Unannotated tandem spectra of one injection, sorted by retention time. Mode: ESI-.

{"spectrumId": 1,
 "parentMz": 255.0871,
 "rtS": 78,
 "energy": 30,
 "productMz": [140.0163],
 "intensity": [999]}

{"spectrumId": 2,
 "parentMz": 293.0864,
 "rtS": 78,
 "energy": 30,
 "productMz": [59.0138, 233.1034],
 "intensity": [999, 779]}

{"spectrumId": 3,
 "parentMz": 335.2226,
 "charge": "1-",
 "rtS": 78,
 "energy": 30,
 "productMz": [50.7836, 81.3918, 116.2542, 185.4321, 185.4597, 335.2194],
 "intensity": [709, 947, 772, 719, 756, 999]}

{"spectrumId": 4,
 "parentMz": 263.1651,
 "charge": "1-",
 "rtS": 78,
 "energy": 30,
 "productMz": [53.9124, 59.0138, 116.9725, 152.0484, 263.1670],
 "intensity": [216, 265, 218, 418, 999]}

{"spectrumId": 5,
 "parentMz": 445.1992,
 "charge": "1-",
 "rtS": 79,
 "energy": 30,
 "productMz": [61.9883, 225.0072, 226.0085],
 "intensity": [999, 177, 130]}

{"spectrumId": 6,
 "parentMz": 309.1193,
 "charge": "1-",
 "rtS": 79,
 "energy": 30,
 "productMz": [59.0138, 291.0919, 291.1974],
 "intensity": [999, 713, 449]}

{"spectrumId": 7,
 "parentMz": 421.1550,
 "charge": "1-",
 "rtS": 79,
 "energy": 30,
 "productMz": [50.9174, 59.0139, 141.0496, 246.7552, 367.0895],
 "intensity": [336, 676, 327, 386, 999]}

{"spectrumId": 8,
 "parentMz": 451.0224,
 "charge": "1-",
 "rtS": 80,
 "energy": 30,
 "productMz": [59.0139, 61.9884, 93.0844, 221.8170, 284.9736, 358.9916, 373.4347, 433.0124],
 "intensity": [678, 877, 307, 306, 526, 768, 434, 999]}

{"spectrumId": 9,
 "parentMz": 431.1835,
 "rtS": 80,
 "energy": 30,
 "productMz": [59.0139, 87.0085, 107.8537, 353.0357],
 "intensity": [500, 347, 200, 999]}

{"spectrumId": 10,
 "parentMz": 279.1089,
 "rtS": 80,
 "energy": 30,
 "productMz": [52.1531, 100.2951, 259.0994],
 "intensity": [999, 795, 962]}

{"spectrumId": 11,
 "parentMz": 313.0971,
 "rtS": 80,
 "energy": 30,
 "productMz": [59.0139, 79.9574, 87.0092, 91.0222, 143.9011, 162.1622],
 "intensity": [999, 310, 397, 696, 505, 306]}

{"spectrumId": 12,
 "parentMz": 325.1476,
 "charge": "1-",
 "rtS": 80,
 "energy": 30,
 "productMz": [177.0956, 197.1135, 231.9759, 293.9242],
 "intensity": [999, 319, 296, 305]}

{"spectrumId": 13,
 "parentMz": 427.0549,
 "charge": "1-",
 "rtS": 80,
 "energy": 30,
 "productMz": [56.9341, 59.0138, 367.0915, 427.0587],
 "intensity": [216, 466, 694, 999]}

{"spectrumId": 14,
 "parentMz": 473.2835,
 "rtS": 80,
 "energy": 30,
 "productMz": [59.0138, 473.2825],
 "intensity": [999, 101]}

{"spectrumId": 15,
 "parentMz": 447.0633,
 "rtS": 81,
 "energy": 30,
 "productMz": [59.0138, 61.9883, 225.0075, 356.1725, 386.1829, 429.0550],
 "intensity": [331, 105, 999, 100, 50, 40]}

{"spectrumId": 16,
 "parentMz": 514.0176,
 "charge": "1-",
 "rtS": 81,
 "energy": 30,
 "productMz": [59.0138, 61.9882, 127.0391, 449.9369, 462.4889],
 "intensity": [174, 999, 153, 147, 144]}

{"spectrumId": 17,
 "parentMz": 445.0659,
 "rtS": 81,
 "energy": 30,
 "productMz": [59.0138, 355.1678, 385.1788, 427.0564],
 "intensity": [999, 389, 276, 77]}

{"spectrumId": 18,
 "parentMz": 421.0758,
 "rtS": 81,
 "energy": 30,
 "productMz": [57.9631, 59.0137, 80.9650, 121.0294, 367.0898, 375.4394],
 "intensity": [278, 508, 285, 330, 999, 292]}

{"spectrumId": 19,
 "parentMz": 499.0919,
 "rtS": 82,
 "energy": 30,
 "productMz": [59.0137, 59.0695, 68.9958, 78.9587, 112.9855, 152.9961, 171.0062, 478.2607],
 "intensity": [99, 67, 124, 388, 999, 473, 586, 74]}

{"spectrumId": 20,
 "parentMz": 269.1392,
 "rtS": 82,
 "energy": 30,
 "productMz": [87.0020],
 "intensity": [999]}

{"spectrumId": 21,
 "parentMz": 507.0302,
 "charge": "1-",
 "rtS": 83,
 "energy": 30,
 "productMz": [61.9884, 121.0297, 191.0588, 219.8721, 273.9732, 284.9747, 386.4675],
 "intensity": [66, 73, 48, 49, 47, 999, 50]}

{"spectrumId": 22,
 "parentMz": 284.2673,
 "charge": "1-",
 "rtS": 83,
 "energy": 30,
 "productMz": [59.0137, 127.0526, 284.2679],
 "intensity": [113, 90, 999]}

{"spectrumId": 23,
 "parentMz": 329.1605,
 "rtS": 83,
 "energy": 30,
 "productMz": [59.0140, 87.0092, 97.0667, 143.0715, 210.8984, 329.1627],
 "intensity": [999, 298, 354, 275, 281, 615]}

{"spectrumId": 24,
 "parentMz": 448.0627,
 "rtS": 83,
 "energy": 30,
 "productMz": [59.0139, 61.9882, 72.9587, 115.0230, 225.0082, 226.0075, 314.3019, 412.4156],
 "intensity": [106, 999, 46, 48, 350, 234, 43, 42]}

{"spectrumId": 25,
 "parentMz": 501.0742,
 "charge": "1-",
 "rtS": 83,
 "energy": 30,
 "productMz": [59.0137, 112.9857, 284.9757, 353.0393, 501.0746],
 "intensity": [427, 465, 372, 526, 999]}

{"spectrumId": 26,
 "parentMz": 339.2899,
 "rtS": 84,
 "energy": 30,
 "productMz": [66.7067, 69.7104, 339.2938],
 "intensity": [160, 141, 999]}

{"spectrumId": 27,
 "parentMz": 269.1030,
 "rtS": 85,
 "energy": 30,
 "productMz": [268.2351, 269.1776, 269.2126, 269.2498],
 "intensity": [244, 278, 999, 987]}

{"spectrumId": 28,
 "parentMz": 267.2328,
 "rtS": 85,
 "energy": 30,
 "productMz": [235.7715, 267.2323],
 "intensity": [36, 999]}

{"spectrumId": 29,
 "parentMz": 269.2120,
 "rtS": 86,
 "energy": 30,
 "productMz": [89.0815, 269.2127],
 "intensity": [83, 999]}

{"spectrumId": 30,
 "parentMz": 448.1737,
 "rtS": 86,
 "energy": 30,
 "productMz": [61.9883, 79.0967, 98.9618, 127.9831, 225.0083, 226.0085],
 "intensity": [999, 59, 64, 59, 264, 149]}

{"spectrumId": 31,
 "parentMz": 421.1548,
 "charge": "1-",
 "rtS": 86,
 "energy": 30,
 "productMz": [59.0140, 61.9886, 80.9654, 113.0606, 179.1468, 354.9977, 367.0896, 399.1251],
 "intensity": [538, 288, 500, 303, 279, 295, 999, 281]}

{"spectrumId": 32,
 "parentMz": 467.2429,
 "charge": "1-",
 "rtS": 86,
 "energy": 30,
 "productMz": [59.0137, 61.9883, 75.9691, 78.6593, 83.1474, 216.3853],
 "intensity": [999, 187, 138, 130, 146, 155]}

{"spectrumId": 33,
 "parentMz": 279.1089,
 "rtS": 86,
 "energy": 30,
 "productMz": [59.0141, 63.9385, 136.1342],
 "intensity": [999, 951, 990]}

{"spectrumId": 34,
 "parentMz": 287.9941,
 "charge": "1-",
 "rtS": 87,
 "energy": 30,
 "productMz": [59.0138, 203.9740, 227.9736, 228.9814],
 "intensity": [999, 80, 96, 58]}

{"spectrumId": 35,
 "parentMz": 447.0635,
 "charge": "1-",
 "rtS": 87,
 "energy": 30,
 "productMz": [59.0140, 61.9883, 187.0404, 191.8255, 225.0073, 429.0552],
 "intensity": [354, 144, 100, 90, 999, 170]}

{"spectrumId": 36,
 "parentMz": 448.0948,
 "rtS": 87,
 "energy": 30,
 "productMz": [61.9883, 225.0086, 226.0081, 244.7241],
 "intensity": [999, 168, 107, 56]}

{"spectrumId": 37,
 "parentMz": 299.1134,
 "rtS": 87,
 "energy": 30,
 "productMz": [59.0139, 87.0087, 217.0028, 282.9953],
 "intensity": [239, 132, 801, 999]}

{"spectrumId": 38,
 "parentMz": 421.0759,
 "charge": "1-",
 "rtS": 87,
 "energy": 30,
 "productMz": [59.0138, 61.9883, 80.9651, 121.0291, 293.0691, 330.1786, 367.0903],
 "intensity": [740, 536, 370, 417, 515, 358, 999]}

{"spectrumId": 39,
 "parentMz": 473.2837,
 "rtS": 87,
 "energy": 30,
 "productMz": [59.0138, 87.0086, 473.2819],
 "intensity": [999, 46, 394]}

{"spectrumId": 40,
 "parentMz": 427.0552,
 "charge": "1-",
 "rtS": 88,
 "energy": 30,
 "productMz": [50.0076, 59.0141, 60.0575, 87.0088, 116.8789, 249.0472, 367.0909, 427.0555],
 "intensity": [222, 746, 205, 187, 200, 202, 643, 999]}

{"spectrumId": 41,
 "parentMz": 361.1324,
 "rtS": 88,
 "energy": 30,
 "productMz": [50.0628, 59.0138, 86.0380, 162.8917, 260.1445, 301.0254, 361.1324],
 "intensity": [92, 999, 96, 94, 96, 414, 821]}

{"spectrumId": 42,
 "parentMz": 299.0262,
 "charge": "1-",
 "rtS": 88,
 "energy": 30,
 "productMz": [59.0138, 217.0025, 266.9656, 281.0144, 282.9946, 299.0262],
 "intensity": [105, 345, 56, 62, 404, 999]}

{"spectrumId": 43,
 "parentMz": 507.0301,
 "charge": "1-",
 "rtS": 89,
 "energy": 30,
 "productMz": [61.9886, 68.8545, 104.4881, 125.2513, 265.2430, 284.9745, 289.3686, 333.4884],
 "intensity": [106, 82, 65, 76, 70, 999, 68, 80]}

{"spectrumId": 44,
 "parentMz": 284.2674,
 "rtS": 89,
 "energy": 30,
 "productMz": [59.0139, 63.0639, 79.0425, 167.9060, 284.2670],
 "intensity": [121, 87, 90, 92, 999]}

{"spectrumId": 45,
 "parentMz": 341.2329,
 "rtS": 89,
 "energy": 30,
 "productMz": [184.9761, 313.2162, 341.2311],
 "intensity": [546, 576, 999]}

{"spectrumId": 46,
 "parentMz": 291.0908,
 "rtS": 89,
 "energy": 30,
 "productMz": [59.0140, 71.0526, 175.8728, 218.9853],
 "intensity": [999, 866, 917, 801]}

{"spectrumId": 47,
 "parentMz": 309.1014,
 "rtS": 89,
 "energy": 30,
 "productMz": [150.9891, 219.0511, 291.0923, 291.1968],
 "intensity": [696, 398, 999, 559]}

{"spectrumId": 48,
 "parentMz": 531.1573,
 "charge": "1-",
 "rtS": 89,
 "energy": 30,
 "productMz": [59.0140, 87.0088, 101.0342, 127.0399, 145.0509, 196.1000, 451.2537],
 "intensity": [999, 742, 406, 546, 835, 378, 419]}

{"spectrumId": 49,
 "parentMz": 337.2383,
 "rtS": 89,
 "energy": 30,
 "productMz": [90.0288, 109.0768, 131.0782, 176.9672, 254.0400, 255.1966],
 "intensity": [774, 934, 916, 779, 999, 942]}

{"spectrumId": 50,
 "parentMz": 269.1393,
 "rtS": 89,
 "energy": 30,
 "productMz": [73.0687, 269.1408],
 "intensity": [832, 999]}

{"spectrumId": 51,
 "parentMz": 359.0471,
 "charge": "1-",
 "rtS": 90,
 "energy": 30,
 "productMz": [59.0138, 282.9962, 299.0265],
 "intensity": [999, 42, 489]}

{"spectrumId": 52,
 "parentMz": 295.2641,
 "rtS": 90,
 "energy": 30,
 "productMz": [57.8327, 78.3219, 162.6003, 189.6880, 295.2661],
 "intensity": [158, 148, 156, 139, 999]}

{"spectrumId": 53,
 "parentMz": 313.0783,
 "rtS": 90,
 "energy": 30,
 "productMz": [59.0139, 91.0220, 295.2304, 297.0492],
 "intensity": [108, 999, 53, 42]}

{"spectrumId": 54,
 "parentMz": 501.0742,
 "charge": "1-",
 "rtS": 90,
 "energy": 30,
 "productMz": [59.0139, 112.9857, 275.2031, 275.8058, 284.9738, 353.0372, 421.4380, 448.3792, 501.0710],
 "intensity": [210, 231, 434, 178, 482, 415, 182, 195, 999]}

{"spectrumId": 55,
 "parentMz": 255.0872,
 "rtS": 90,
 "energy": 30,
 "productMz": [173.0463],
 "intensity": [999]}

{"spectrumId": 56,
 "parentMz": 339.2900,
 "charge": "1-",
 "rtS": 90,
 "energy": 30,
 "productMz": [108.9790, 339.2946],
 "intensity": [112, 999]}

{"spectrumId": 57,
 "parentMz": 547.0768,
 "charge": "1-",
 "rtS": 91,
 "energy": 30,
 "productMz": [59.0139, 64.5821, 70.8571, 76.4836, 119.4298, 335.9715, 475.1885],
 "intensity": [999, 255, 234, 280, 235, 256, 268]}

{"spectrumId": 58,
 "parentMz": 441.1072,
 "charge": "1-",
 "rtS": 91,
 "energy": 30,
 "productMz": [59.0139, 84.0636, 92.1064, 153.1765, 425.0791],
 "intensity": [429, 163, 138, 142, 999]}

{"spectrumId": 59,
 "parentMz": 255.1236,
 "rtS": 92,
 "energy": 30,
 "productMz": [87.0085],
 "intensity": [999]}

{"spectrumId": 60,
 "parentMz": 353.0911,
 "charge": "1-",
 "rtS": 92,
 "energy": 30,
 "productMz": [59.0138, 293.0714],
 "intensity": [999, 468]}

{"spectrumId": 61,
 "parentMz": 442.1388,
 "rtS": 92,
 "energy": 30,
 "productMz": [59.0140, 61.9883, 70.9031, 407.4793, 426.0757],
 "intensity": [397, 999, 167, 184, 303]}

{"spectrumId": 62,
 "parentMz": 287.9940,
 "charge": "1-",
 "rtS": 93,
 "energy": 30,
 "productMz": [59.0138, 96.1047, 203.9730, 227.9754, 273.0670],
 "intensity": [999, 73, 115, 137, 83]}

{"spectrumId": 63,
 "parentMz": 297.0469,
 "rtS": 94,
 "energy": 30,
 "productMz": [122.0889, 228.8165, 297.0507],
 "intensity": [444, 438, 999]}

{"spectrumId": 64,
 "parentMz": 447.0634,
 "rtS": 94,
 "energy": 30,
 "productMz": [59.0140, 63.8511, 225.0076, 294.4655, 351.2535],
 "intensity": [346, 94, 999, 96, 94]}

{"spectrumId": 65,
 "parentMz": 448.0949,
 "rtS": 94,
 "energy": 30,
 "productMz": [59.0138, 61.9884, 98.0263, 225.0087, 226.0077, 338.1788],
 "intensity": [539, 999, 317, 693, 776, 325]}

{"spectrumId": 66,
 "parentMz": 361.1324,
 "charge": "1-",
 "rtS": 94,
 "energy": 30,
 "productMz": [57.0345, 59.0137, 64.9507, 302.8186, 361.1326],
 "intensity": [49, 167, 34, 35, 999]}

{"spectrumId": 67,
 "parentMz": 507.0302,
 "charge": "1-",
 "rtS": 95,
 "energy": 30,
 "productMz": [59.0138, 61.9883, 106.1119, 284.9743, 376.4359, 397.9810, 433.2812],
 "intensity": [71, 81, 41, 999, 48, 49, 77]}

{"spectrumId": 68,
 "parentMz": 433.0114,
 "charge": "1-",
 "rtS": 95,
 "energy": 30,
 "productMz": [59.0139, 121.1599, 223.0085, 284.9747, 384.4608, 433.0118],
 "intensity": [509, 147, 122, 999, 131, 522]}

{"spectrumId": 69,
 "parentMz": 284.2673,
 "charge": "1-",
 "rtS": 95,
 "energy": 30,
 "productMz": [59.0140, 219.1762, 284.2679],
 "intensity": [143, 94, 999]}

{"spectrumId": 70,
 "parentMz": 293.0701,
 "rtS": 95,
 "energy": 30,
 "productMz": [59.0139, 233.1038, 293.0717],
 "intensity": [690, 458, 999]}

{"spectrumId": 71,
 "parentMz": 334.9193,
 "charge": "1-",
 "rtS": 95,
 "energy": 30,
 "productMz": [59.0139, 61.9886, 84.9650, 126.8347, 180.8572],
 "intensity": [999, 933, 737, 675, 687]}

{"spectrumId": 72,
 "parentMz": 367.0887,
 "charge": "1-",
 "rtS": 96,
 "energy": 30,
 "productMz": [120.1287, 281.1459, 351.0578, 367.0888],
 "intensity": [43, 45, 155, 999]}

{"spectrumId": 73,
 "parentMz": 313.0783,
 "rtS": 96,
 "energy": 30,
 "productMz": [59.0139, 74.9909, 91.0219, 297.0483],
 "intensity": [89, 49, 999, 58]}

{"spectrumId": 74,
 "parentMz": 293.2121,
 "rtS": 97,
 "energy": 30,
 "productMz": [59.0139, 144.9374, 150.8227, 193.1619, 233.1043, 293.2142],
 "intensity": [679, 225, 255, 293, 353, 999]}

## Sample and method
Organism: Caenorhabditis elegans
Mass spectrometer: Thermo Orbitrap ID-X Tribrid
Preparation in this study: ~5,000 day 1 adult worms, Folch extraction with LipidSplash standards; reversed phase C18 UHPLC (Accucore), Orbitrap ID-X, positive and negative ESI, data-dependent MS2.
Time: day 1 adult
Genotype: wild type
Material: whole worms (day 1 adults)
Method: negative mode lipidomics, C18
Medium: NGM plates with OP50, 51 mM NaCl
Project: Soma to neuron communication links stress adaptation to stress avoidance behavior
